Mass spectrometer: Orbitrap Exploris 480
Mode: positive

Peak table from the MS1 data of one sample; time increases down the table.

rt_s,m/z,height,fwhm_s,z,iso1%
40,453.244,3.7e4,9,-,-
40,451.339,3.2e4,9,1,31
40,477.428,2.4e4,9,-,-
40,488.361,2.1e4,9,-,-
40,458.708,2.0e4,9,-,-
40,486.384,1.8e4,9,-,-
40,465.804,1.8e4,9,-,-
40,480.242,1.6e4,9,-,-
40,473.066,1.5e4,9,-,-
40,456.441,1.5e4,9,-,-
40,481.489,1.4e4,6,-,-
40,452.365,1.4e4,8,-,-
40,452.519,1.4e4,9,-,-
40,480.442,1.3e4,9,-,-
40,468.781,1.2e4,9,-,-
40,459.218,1.2e4,9,-,-
40,475.173,9.9e3,9,-,-
40,483.218,8.9e3,9,-,-
40,478.534,8.4e3,8,-,-
40,484.183,7.5e3,9,-,-
40,473.397,9.4e4,9,1,32
40,488.523,8.0e4,9,1,18
40,475.449,7.8e4,9,-,-
40,495.569,6.8e4,9,-,-
40,450.665,6.5e4,9,-,-
40,479.261,6.0e4,9,-,-
40,497.235,5.6e4,9,-,-
40,478.384,5.2e4,9,-,-
40,488.655,5.1e4,9,-,-
40,481.191,4.6e4,9,-,-
40,494.502,4.6e4,9,-,-
40,492.405,4.1e4,9,-,-
40,477.246,4.1e4,9,1,28
40,453.429,3.9e4,9,-,-
40,493.247,3.8e4,9,-,-
40,471.419,3.8e4,9,-,-
40,465.318,3.7e4,9,-,-
40,491.336,3.5e4,9,-,-
40,491.297,3.4e4,9,1,41
40,454.821,3.4e4,9,-,-
40,487.321,2.8e4,9,-,-
40,452.270,2.7e4,9,-,-
40,467.387,2.7e4,9,-,-
40,479.370,2.7e4,9,1,45
40,497.272,2.6e4,9,-,-
40,476.341,2.5e4,9,-,-
40,490.886,2.5e4,9,-,-
40,468.476,2.5e4,9,-,-
40,482.862,2.4e4,9,-,-
40,489.864,2.4e4,9,-,-
40,491.446,2.4e4,9,-,-
40,487.377,2.4e4,9,-,-
40,455.296,2.2e4,9,-,-
40,497.339,2.2e4,9,1,48
40,490.430,2.1e4,9,-,-
40,454.462,2.1e4,9,-,-
40,490.393,1.7e4,9,-,-
40,480.334,1.6e4,9,-,-
40,482.242,1.6e4,9,-,-
40,479.298,1.6e4,6,-,-
40,482.493,1.5e4,9,-,-
40,485.287,1.4e4,9,-,-
40,482.755,1.3e4,9,-,-
40,458.738,1.2e4,9,-,-
40,484.259,1.2e4,9,-,-
40,462.273,1.2e4,9,-,-
40,471.200,1.1e4,9,-,-
40,485.215,1.1e4,9,-,-
40,478.618,1.1e4,9,-,-
40,497.860,1.0e4,7,-,-
40,470.421,1.0e4,5,-,-
40,451.320,1.0e4,9,-,-
40,464.431,1.0e4,6,-,-
40,460.932,1.0e4,9,-,-
40,472.833,9.6e3,9,-,-
40,486.435,9.0e3,9,-,-
40,459.143,8.4e3,6,-,-
40,461.157,8.2e3,9,-,-
40,496.295,7.9e3,6,-,-
41,455.313,1.1e5,9,-,-
41,463.355,1.1e5,9,-,-
41,460.492,1.1e5,9,-,-
41,460.420,8.8e4,9,-,-
41,481.261,8.7e4,9,1,18
41,482.368,8.7e4,9,-,-
41,480.514,7.6e4,9,-,-
41,479.350,7.2e4,9,-,-
41,475.412,7.0e4,9,1,45
41,477.355,6.9e4,9,-,-
41,487.412,6.9e4,9,1,33
41,490.322,6.7e4,9,-,-
41,461.288,6.3e4,9,-,-
41,495.265,5.9e4,9,-,-
41,484.472,5.8e4,9,-,-
41,455.334,5.7e4,9,1,28
41,465.351,5.7e4,9,-,-
41,461.396,5.7e4,9,2,30
41,459.381,5.6e4,9,-,-
41,464.641,5.3e4,9,-,-
41,463.287,5.3e4,9,-,-
41,467.947,5.0e4,9,-,-
41,466.352,4.7e4,9,-,-
41,453.393,3.9e4,9,1,29
41,489.353,3.8e4,9,1,29
41,456.294,3.7e4,9,3,49
41,453.318,3.6e4,9,-,-
41,456.168,3.4e4,9,-,-
41,471.344,3.3e4,9,-,-
41,483.381,3.2e4,9,-,-
41,460.358,3.2e4,9,-,-
41,480.283,3.2e4,9,-,-
41,452.395,3.1e4,9,-,-
41,495.978,3.0e4,9,-,-
41,479.176,2.8e4,9,-,-
41,472.875,2.8e4,9,-,-
41,494.428,2.8e4,9,-,-
41,462.436,2.5e4,9,-,-
41,469.238,2.5e4,9,-,-
41,462.253,2.3e4,9,-,-
41,477.218,2.3e4,7,-,-
41,483.344,2.3e4,9,-,-
41,452.199,2.2e4,9,-,-
41,490.467,2.2e4,9,-,-
41,485.269,2.2e4,9,-,-
41,455.259,2.2e4,9,1,37
41,468.264,2.2e4,9,-,-
41,453.227,2.1e4,9,-,-
41,499.310,2.0e4,9,-,-
41,481.460,2.0e4,9,-,-
41,487.210,1.9e4,9,-,-
41,483.292,1.9e4,9,-,-
41,455.075,1.7e4,9,-,-
41,491.862,1.6e4,7,-,-
41,486.306,1.6e4,9,-,-
41,499.244,1.5e4,9,-,-
41,453.371,1.5e4,9,-,-
41,467.175,1.4e4,9,-,-
41,454.498,1.3e4,9,-,-
41,484.326,1.3e4,9,-,-
41,457.072,1.3e4,9,-,-
41,494.317,1.2e4,9,-,-
41,481.218,1.1e4,9,-,-
41,496.900,1.1e4,9,-,-
41,477.894,1.1e4,9,-,-
41,464.414,1.1e4,9,-,-
41,499.287,1.1e4,9,-,-
41,468.636,1.0e4,9,-,-
41,486.633,8.6e3,4,-,-
41,495.365,8.6e3,9,-,-
41,498.612,8.5e3,4,-,-
41,495.294,8.4e3,6,-,-
43,546.494,1.1e5,9,-,-
43,539.320,9.4e4,9,-,-
44,533.204,1.1e5,9,-,-
44,508.296,9.1e4,9,-,-
44,520.581,7.5e4,9,-,-
45,540.596,1.1e5,9,-,-
45,544.479,9.0e4,9,-,-
45,520.295,7.2e4,9,-,-
45,530.642,1.0e5,6,-,-
45,520.369,9.6e4,9,-,-
45,539.919,8.6e4,9,-,-
45,527.442,8.5e4,9,-,-
45,522.418,7.9e4,8,-,-
45,521.247,7.8e4,9,-,-
45,503.260,7.6e4,8,-,-
45,506.566,7.3e4,9,-,-
46,517.314,1.0e5,9,-,-
46,522.344,8.6e4,9,-,-
46,521.328,8.6e4,4,-,-
46,536.613,8.2e4,9,-,-
46,536.922,8.1e4,9,-,-
46,531.024,7.1e4,6,-,-
47,516.011,9.6e4,9,-,-
47,522.494,8.4e4,9,-,-
47,542.710,8.0e4,6,-,-
47,503.084,6.6e4,6,-,-
47,546.957,6.0e4,9,-,-
48,526.594,1.1e5,9,-,-
48,531.235,1.1e5,9,-,-
48,541.296,1.1e5,9,-,-
48,549.339,1.0e5,9,-,-
48,535.323,8.5e4,6,-,-
48,532.641,8.0e4,9,-,-
48,518.319,6.9e4,9,-,-
48,542.568,6.6e4,4,-,-
48,516.374,9.2e4,9,-,-
48,549.412,9.0e4,9,-,-
48,502.973,9.0e4,9,-,-
48,547.936,8.3e4,4,-,-
48,506.937,7.0e4,5,-,-
49,545.323,1.1e5,9,-,-
49,538.163,1.1e5,9,-,-
49,520.406,1.1e5,9,-,-
49,519.190,1.1e5,9,-,-
49,523.359,1.0e5,9,-,-
49,518.581,8.5e4,9,-,-
49,545.379,8.0e4,4,-,-
50,535.512,1.1e5,9,-,-
50,535.504,1.1e5,9,-,-
